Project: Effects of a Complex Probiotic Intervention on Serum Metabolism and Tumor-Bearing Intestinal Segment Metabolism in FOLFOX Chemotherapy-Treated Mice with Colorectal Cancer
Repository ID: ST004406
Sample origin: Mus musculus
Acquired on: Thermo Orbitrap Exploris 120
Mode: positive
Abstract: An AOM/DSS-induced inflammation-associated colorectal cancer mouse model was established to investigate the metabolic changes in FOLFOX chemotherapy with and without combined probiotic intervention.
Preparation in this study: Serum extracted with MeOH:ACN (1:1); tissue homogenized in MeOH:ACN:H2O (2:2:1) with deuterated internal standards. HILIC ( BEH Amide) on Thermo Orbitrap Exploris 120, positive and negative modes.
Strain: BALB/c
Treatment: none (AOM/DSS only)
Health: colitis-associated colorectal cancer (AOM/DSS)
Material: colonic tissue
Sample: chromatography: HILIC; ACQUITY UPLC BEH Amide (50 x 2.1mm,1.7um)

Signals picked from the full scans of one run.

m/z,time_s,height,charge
74.094,5,1.1e5,-
74.099,9,1.3e5,-
123.941,10,1.2e6,-
139.915,10,1.1e6,-
369.351,13,7.5e5,-
74.100,13,1.2e5,-
704.582,15,1.4e6,-
874.785,15,6.9e5,-
309.242,16,1.9e6,-
706.540,16,1.4e6,-
445.368,16,1.4e6,-
670.468,16,1.2e6,-
447.383,16,8.8e5,-
731.543,16,3.8e5,-
370.295,16,1.9e6,-
329.149,16,1.7e6,-
282.279,16,1.7e6,-
449.348,16,1.7e6,-
781.549,16,7.0e5,-
805.548,16,6.3e5,1
343.332,17,1.9e6,-
438.378,17,1.6e6,-
326.305,17,1.5e6,-
308.243,17,1.4e6,-
424.362,17,1.4e6,-
366.285,17,1.1e6,-
394.353,17,1.0e6,-
324.274,17,1.0e6,-
757.554,17,7.7e5,-
452.393,17,7.4e5,-
299.182,17,7.3e5,-
380.336,17,7.2e5,-
732.552,17,7.1e5,-
496.420,17,6.6e5,-
310.258,18,1.8e6,-
324.238,18,1.8e6,-
526.431,18,1.8e6,-
482.404,18,1.6e6,-
280.211,18,1.5e6,-
135.080,18,1.3e6,-
